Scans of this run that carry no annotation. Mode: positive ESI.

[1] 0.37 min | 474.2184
{"peaks": [[85.0297, 5], [86.0984, 56], [87.1016, 6], [127.0408, 5], [129.1018, 6], [132.1028, 100], [133.1056, 10], [145.0487, 15], [163.0595, 5], [279.0387, 10]]}

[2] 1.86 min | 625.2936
{"peaks": [[393.9713, 3], [413.9769, 3], [455.9874, 3], [475.9932, 4], [477.9911, 4], [540.0062, 12], [541.0114, 2], [558.0155, 5], [622.0291, 100], [623.0321, 25]]}

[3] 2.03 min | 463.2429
{"peaks": [[129.1047, 21], [136.0756, 100], [215.1374, 18], [238.0409, 5], [239.1493, 7], [240.1330, 12], [256.0493, 10], [299.1415, 11], [317.9985, 11], [343.2398, 5]]}

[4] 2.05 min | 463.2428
{"peaks": [[129.1019, 21], [136.0759, 100], [137.0824, 7], [147.0435, 7], [181.1003, 6], [215.1401, 19], [239.1150, 8], [239.1500, 9], [240.1350, 7], [299.1405, 8]]}

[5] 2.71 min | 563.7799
{"peaks": [[70.0671, 10], [147.0750, 24], [181.0951, 11], [209.1314, 8], [227.1022, 9], [244.1293, 100], [245.1322, 16], [377.2179, 10], [407.1930, 7], [407.2299, 10]]}

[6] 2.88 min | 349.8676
{"peaks": [[72.0832, 16], [84.0822, 19], [104.0531, 11], [129.1020, 100], [130.1063, 8], [155.1203, 19], [198.1226, 7], [203.1187, 7], [216.1346, 18], [347.1917, 7]]}

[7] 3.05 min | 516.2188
{"peaks": [[86.0978, 16], [132.1015, 42], [180.0661, 16], [192.0648, 100], [220.0613, 25], [241.0810, 20], [243.1354, 16], [271.1292, 48], [291.0970, 22], [339.1536, 19]]}

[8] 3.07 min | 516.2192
{"peaks": [[86.0977, 22], [132.1017, 52], [180.0657, 16], [192.0662, 100], [193.0686, 20], [195.0750, 17], [220.0597, 19], [243.1350, 20], [271.1275, 58], [291.0964, 24]]}

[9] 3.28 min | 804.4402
{"peaks": [[228.1339, 100], [229.1365, 19], [327.1996, 31], [361.1680, 14], [428.2479, 30], [429.2469, 14], [598.3172, 13], [669.3546, 16], [687.3615, 14], [804.4337, 44]]}

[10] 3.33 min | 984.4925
{"peaks": [[157.0970, 8], [185.0896, 8], [411.1873, 10], [524.2662, 20], [638.3112, 8], [739.3573, 11], [820.4159, 8], [838.4225, 25], [839.4245, 10], [984.4924, 100]]}

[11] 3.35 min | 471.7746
{"peaks": [[129.1017, 11], [130.0489, 22], [136.0748, 40], [147.0744, 49], [181.1323, 25], [209.1266, 20], [244.1264, 100], [245.1326, 16], [246.1298, 18], [255.1316, 13]]}

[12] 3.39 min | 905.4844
{"peaks": [[201.1212, 18], [228.1318, 16], [329.1785, 100], [428.2463, 37], [529.2939, 27], [598.3133, 19], [699.3618, 20], [770.3958, 26], [788.4064, 18], [905.4835, 35]]}

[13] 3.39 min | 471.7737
{"peaks": [[129.1003, 18], [130.0514, 15], [136.0739, 29], [147.0746, 37], [181.1307, 19], [197.1294, 14], [209.1283, 19], [227.0994, 24], [244.1262, 100], [255.1301, 14]]}

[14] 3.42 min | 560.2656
{"peaks": [[70.0666, 4], [120.0799, 10], [141.1007, 25], [169.0956, 32], [217.1321, 7], [245.1104, 100], [246.1123, 14], [316.1615, 7], [392.1773, 10], [560.2691, 13]]}

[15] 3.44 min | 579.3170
{"peaks": [[70.0660, 3], [129.1003, 4], [130.0477, 5], [147.0748, 25], [227.1001, 8], [244.1263, 100], [245.1281, 14], [452.2098, 3], [521.2681, 3], [551.2744, 4]]}

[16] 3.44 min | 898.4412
{"peaks": [[120.0793, 21], [279.1672, 47], [324.1536, 14], [411.1810, 13], [569.2868, 100], [570.2855, 25], [656.3161, 25], [657.3217, 17], [766.3876, 22], [898.4420, 38]]}

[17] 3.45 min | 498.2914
{"peaks": [[70.0662, 12], [129.1007, 29], [130.0482, 18], [147.0744, 56], [227.0995, 15], [244.1255, 100], [245.1283, 13], [326.1781, 12], [425.2450, 11], [443.2557, 11]]}

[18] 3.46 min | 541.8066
{"peaks": [[129.1006, 12], [130.0482, 11], [147.0741, 41], [216.0946, 18], [216.1312, 17], [227.0996, 11], [244.1257, 100], [245.1287, 14], [512.2764, 8], [530.2867, 15]]}

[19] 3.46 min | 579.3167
{"peaks": [[70.0664, 3], [129.1008, 5], [130.0474, 7], [147.0745, 27], [227.0988, 7], [244.1256, 100], [245.1268, 11], [306.1049, 3], [521.2625, 3], [551.2766, 5]]}

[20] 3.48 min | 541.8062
{"peaks": [[129.1006, 17], [130.0480, 14], [147.0741, 43], [216.0952, 23], [216.1308, 20], [227.0995, 10], [244.1260, 100], [245.1285, 12], [512.2748, 10], [530.2861, 15]]}

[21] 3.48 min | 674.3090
{"peaks": [[183.1470, 86], [200.1003, 48], [201.0839, 50], [211.1413, 42], [218.1108, 76], [219.0768, 38], [247.0704, 41], [339.1987, 72], [344.1232, 46], [428.2451, 100]]}

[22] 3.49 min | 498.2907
{"peaks": [[70.0655, 12], [129.1004, 31], [130.0470, 19], [147.0740, 60], [227.1000, 15], [244.1257, 100], [245.1285, 12], [398.2326, 11], [425.2437, 14], [443.2572, 12]]}

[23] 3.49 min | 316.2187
{"peaks": [[86.0964, 100], [87.0994, 6], [132.1003, 10], [157.1318, 72], [158.1339, 3], [185.1243, 7], [199.1755, 3], [245.1811, 8]]}

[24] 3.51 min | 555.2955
{"peaks": [[129.1004, 16], [132.0993, 7], [136.0740, 100], [137.0771, 12], [169.1312, 13], [197.1257, 10], [203.1369, 7], [240.1304, 9], [299.1346, 21], [399.2578, 7]]}

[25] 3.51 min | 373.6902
{"peaks": [[86.0968, 20], [110.0700, 100], [132.1009, 21], [136.0739, 28], [143.1165, 27], [178.9995, 12], [215.0199, 12], [225.0977, 15], [290.1557, 19], [308.1657, 20]]}

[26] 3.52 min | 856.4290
{"peaks": [[186.1212, 8], [284.1202, 44], [369.2077, 14], [397.2027, 45], [398.2054, 10], [496.2697, 22], [610.3110, 12], [643.3211, 100], [644.3239, 36], [856.4285, 25]]}

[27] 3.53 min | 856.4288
{"peaks": [[186.1201, 10], [284.1192, 62], [369.2079, 23], [397.2025, 53], [398.2071, 9], [496.2696, 25], [610.3090, 13], [643.3196, 100], [644.3223, 36], [856.4267, 21]]}

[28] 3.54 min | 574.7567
{"peaks": [[86.0965, 13], [147.1103, 9], [173.1258, 100], [201.1205, 11], [226.0804, 12], [244.1253, 11], [310.1698, 13], [355.1232, 7], [411.2177, 8], [425.7120, 9]]}

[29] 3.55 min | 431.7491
{"peaks": [[70.0666, 29], [110.0702, 73], [127.0848, 40], [129.1007, 100], [155.0796, 77], [186.1203, 38], [226.1139, 45], [263.1356, 51], [284.1181, 82], [285.1227, 27]]}

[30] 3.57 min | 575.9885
{"peaks": [[84.0798, 10], [129.0997, 13], [147.0741, 33], [181.1304, 11], [209.1243, 11], [226.1158, 15], [227.0995, 15], [233.1263, 9], [244.1255, 100], [354.2044, 10]]}

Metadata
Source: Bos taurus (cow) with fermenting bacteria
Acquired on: maXis
Study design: Metabolite profiling of commercial and homemade yogurts, milk with yogurt culture, and organic milk from a food metabolomics class project. Samples differ by product type and brand, with a few runs of solvent blanks and standards.
Run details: method: C18 reverse phase, positive ESI, maXis Impact; brand: Kroger; material: yogurt; extract: ethanol-water (19:1)
Title: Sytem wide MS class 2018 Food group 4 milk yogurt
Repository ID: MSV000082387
